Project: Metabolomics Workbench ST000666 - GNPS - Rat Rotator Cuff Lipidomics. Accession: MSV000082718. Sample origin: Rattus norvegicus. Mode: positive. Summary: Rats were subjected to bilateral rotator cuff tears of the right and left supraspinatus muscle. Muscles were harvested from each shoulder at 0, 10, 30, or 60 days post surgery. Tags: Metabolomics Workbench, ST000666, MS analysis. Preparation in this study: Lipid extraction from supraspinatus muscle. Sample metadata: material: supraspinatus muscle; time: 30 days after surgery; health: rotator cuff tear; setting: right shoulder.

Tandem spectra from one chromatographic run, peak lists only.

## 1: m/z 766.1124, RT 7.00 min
{"mz": [764.562,746.545,623.543,603.536,388.293,387.290,379.279,378.278,293.284,280.298],
 "intensity": [100,3,14,22,8,76,4,24,3,4]}

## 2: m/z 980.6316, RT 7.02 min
{"mz": [980.633,848.618,814.622,786.603,184.072],
 "intensity": [29,37,23,100,15]}

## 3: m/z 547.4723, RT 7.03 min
{"mz": [547.471,482.332,465.457,465.427,464.315,341.302,305.134,281.275,263.254,262.275,262.254,250.252,193.013,135.122,71.086,57.071],
 "intensity": [100,17,3,3,5,17,11,3,4,5,3,1,1,3,3,3]}

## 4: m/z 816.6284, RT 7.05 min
{"mz": [816.625,797.625,774.605,773.511,758.571,675.536,656.561,655.561,654.559,185.077,184.073],
 "intensity": [36,100,20,5,16,7,28,6,5,3,23]}

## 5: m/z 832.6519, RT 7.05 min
{"mz": [816.625,816.560,797.617,774.603,773.510,758.574,757.517,675.532,656.559,653.557,649.518,184.073],
 "intensity": [30,65,49,100,16,20,3,12,11,3,7,22]}

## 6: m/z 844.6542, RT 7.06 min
{"mz": [844.654,832.590,816.559,786.603,774.603,184.073],
 "intensity": [24,13,4,100,13,13]}

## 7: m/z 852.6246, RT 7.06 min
{"mz": [852.630,844.651,832.589,794.598,786.605,774.597,653.554,184.074],
 "intensity": [17,18,3,17,100,3,5,16]}

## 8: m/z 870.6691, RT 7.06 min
{"mz": [870.674,852.630,844.656,812.620,794.601,786.605,653.549,184.073],
 "intensity": [23,6,3,100,7,21,4,13]}

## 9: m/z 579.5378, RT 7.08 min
{"mz": [579.536,534.526,516.514,282.279,264.269,252.269],
 "intensity": [18,34,5,14,100,9]}

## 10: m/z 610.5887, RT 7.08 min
{"mz": [610.589,608.661,593.510,579.535,575.493,552.532,534.523,516.515,339.280,338.277,337.277,313.266,312.262,311.262,282.281,264.269,264.240,252.267,59.063],
 "intensity": [100,2,2,16,4,1,19,2,1,2,1,1,2,1,3,22,1,2,25]}

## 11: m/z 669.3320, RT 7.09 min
{"mz": [669.339,632.521,615.489,610.588,579.537,575.492,534.525,313.271,312.261,311.258,264.268],
 "intensity": [4,10,4,100,9,9,11,4,4,12,6]}

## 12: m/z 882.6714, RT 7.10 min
{"mz": [882.674,846.609,824.619,788.610,787.606,184.073],
 "intensity": [9,20,100,25,4,10]}

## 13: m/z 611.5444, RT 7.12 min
{"mz": [608.527,591.501,573.490,537.535,339.290,337.276,311.259,279.269,263.237,59.063],
 "intensity": [43,32,100,6,7,58,46,4,3,33]}

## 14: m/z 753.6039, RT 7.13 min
{"mz": [735.551,612.546,611.543,513.318,512.315,393.299,392.294,390.310,389.307,365.266,364.262,362.279,361.276,279.270,266.285],
 "intensity": [5,28,11,4,4,3,5,66,100,19,40,6,8,3,4]}

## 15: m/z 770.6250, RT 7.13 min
{"mz": [759.640,629.551,184.073],
 "intensity": [5,100,14]}

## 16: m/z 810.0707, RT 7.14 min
{"mz": [770.589,668.566,629.552,184.073],
 "intensity": [46,3,100,13]}

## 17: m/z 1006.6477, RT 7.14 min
{"mz": [1006.649,812.620,810.603,809.592,770.614,770.578,668.564,629.552,184.073],
 "intensity": [35,100,5,33,4,7,3,21,12]}

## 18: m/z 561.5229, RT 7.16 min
{"mz": [561.526,516.517,516.412,436.283,307.306,305.281,279.271,264.270,264.248,161.134,149.130,135.115,133.104,95.089,69.039],
 "intensity": [100,27,2,12,1,14,8,40,3,2,2,4,3,3,1]}

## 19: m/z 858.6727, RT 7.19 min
{"mz": [858.673,801.623,800.619,184.073],
 "intensity": [24,65,100,26]}

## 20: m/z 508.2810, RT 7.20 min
{"mz": [508.282,392.293,385.276,294.315,237.102,237.082,195.035,150.026,149.024],
 "intensity": [87,97,29,100,8,42,86,4,7]}

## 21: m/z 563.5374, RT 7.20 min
{"mz": [563.542,508.286,508.244,392.313,392.293,392.268,385.270,294.314,237.083,195.061,195.036],
 "intensity": [94,100,6,9,66,4,6,37,19,4,47]}

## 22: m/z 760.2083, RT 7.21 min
{"mz": [728.562,618.554,587.543,390.278,365.308,339.291,337.275,292.301,184.073],
 "intensity": [100,3,20,36,4,87,6,5,79]}

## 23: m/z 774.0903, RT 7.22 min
{"mz": [760.669,760.585,759.638,759.585,728.560,632.568,618.554,587.540,390.278,339.290,185.075,184.073],
 "intensity": [4,95,100,15,50,3,7,9,10,21,5,87]}

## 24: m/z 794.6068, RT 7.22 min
{"mz": [794.599,785.651,653.552,184.074],
 "intensity": [100,13,45,19]}

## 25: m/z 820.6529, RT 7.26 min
{"mz": [802.627,762.603,679.567,184.074],
 "intensity": [16,100,4,21]}

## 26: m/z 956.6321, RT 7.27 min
{"mz": [956.635,850.635,820.630,792.633,790.507,762.604,184.074],
 "intensity": [28,30,7,3,8,100,12]}

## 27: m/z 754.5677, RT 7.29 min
{"mz": [754.570,752.563,752.185,736.559,734.549,613.553,612.545,611.542,486.292,485.290,484.284,466.333,394.299,393.297,392.294,365.306,363.281,362.278,361.275,307.300,294.317,269.227,203.179],
 "intensity": [100,10,1,1,1,16,2,5,1,1,1,1,5,9,17,1,9,14,26,2,4,1,2]}

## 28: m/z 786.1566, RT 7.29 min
{"mz": [754.569,613.552,394.299,393.296,392.293,363.282,362.277,361.274,184.073],
 "intensity": [100,26,6,11,8,10,19,11,54]}

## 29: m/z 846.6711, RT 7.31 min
{"mz": [846.672,838.635,788.618,184.073],
 "intensity": [22,9,100,13]}

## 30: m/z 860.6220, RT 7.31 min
{"mz": [860.616,846.673,788.620,184.073],
 "intensity": [26,11,100,13]}

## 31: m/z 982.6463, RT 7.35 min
{"mz": [982.649,792.620,788.620,184.073],
 "intensity": [33,17,100,9]}

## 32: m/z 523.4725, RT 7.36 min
{"mz": [523.479,97.101,95.084,71.091,57.073],
 "intensity": [100,3,3,7,7]}

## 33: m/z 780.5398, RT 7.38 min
{"mz": [639.573,624.605,393.296,392.294,389.297,388.294,387.290],
 "intensity": [100,22,5,4,7,12,6]}

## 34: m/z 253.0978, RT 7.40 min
{"mz": [195.036,116.968,59.063],
 "intensity": [100,38,46]}

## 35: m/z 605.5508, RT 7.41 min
{"mz": [605.552,566.554,548.542,530.531,282.279,264.270,252.270],
 "intensity": [100,4,48,6,13,95,9]}

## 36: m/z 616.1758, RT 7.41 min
{"mz": [616.179,605.551,548.538,530.534,282.280,264.270],
 "intensity": [8,100,18,3,3,16]}

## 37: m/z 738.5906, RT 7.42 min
{"mz": [738.586,695.501,658.544,641.515,623.504,613.570,605.553,587.511,385.275,313.274,311.239,293.228],
 "intensity": [46,4,79,19,17,7,8,4,19,100,10,5]}

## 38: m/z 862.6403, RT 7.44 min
{"mz": [862.635,804.619,803.552,746.570,745.482,663.574,621.487,605.553,413.307,184.073],
 "intensity": [100,81,3,18,3,3,4,29,3,13]}

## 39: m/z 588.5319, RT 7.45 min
{"mz": [588.532,584.525,567.504,549.489,339.292,313.276,311.260,285.244],
 "intensity": [90,20,4,100,6,50,37,7]}

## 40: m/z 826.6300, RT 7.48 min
{"mz": [826.634,820.618,820.531,787.610,776.620,768.572,762.603,679.568,627.531,184.073],
 "intensity": [100,48,2,59,3,4,41,13,2,22]}

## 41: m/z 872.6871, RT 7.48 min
{"mz": [872.687,826.635,826.568,820.621,814.634,787.605,762.604,184.073],
 "intensity": [28,36,5,11,100,10,6,16]}

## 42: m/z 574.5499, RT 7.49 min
{"mz": [565.081,411.046,371.055,329.010,310.998,268.948,262.252,217.018,195.035],
 "intensity": [6,12,100,12,4,3,13,55,29]}

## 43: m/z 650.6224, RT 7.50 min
{"mz": [650.618,638.610,574.559,371.055,311.296,283.264],
 "intensity": [4,100,5,9,16,21]}

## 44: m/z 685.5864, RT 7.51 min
{"mz": [668.535,667.532,650.526,649.523,386.279,385.276,340.295,339.291,312.241,311.239,294.232,293.228],
 "intensity": [29,12,20,8,12,16,58,100,7,10,4,6]}

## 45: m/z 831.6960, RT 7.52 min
{"mz": [831.695,773.655,773.583,632.571,631.567,184.073],
 "intensity": [100,91,10,57,4,42]}

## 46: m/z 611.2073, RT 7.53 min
{"mz": [593.519,576.510,575.507,356.072,355.071,339.291,338.279,337.276,314.278,313.275,311.259,263.237],
 "intensity": [3,22,100,12,9,14,8,68,8,82,11,4]}

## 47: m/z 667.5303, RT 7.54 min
{"mz": [667.522,660.558,643.526,634.541,625.521,611.408,610.406,607.389,387.289,361.276,339.290,337.277,313.274,311.243,295.242,287.237,269.227,239.236,215.181,203.180,201.164,199.147],
 "intensity": [100,96,69,3,36,5,3,10,51,12,68,5,82,4,6,7,5,3,4,3,4,3]}

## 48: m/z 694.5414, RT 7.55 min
{"mz": [694.551,689.607,689.512,667.521,667.468,667.441,660.557,649.519,643.533,625.525,611.413,579.532,575.515,555.342,498.273,421.298,387.289,361.271,339.288,313.274],
 "intensity": [28,3,100,66,7,3,28,4,20,12,4,88,4,4,5,3,8,4,15,12]}

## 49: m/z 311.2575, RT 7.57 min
{"mz": [311.258,250.991,237.083,217.016,195.036],
 "intensity": [38,4,49,10,100]}

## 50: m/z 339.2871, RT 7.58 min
{"mz": [339.289,337.274,313.274,69.071],
 "intensity": [100,94,20,4]}

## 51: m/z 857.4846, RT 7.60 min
{"mz": [857.487,822.644,814.636,763.587,681.583,195.036,184.074],
 "intensity": [100,30,17,2,7,60,3]}
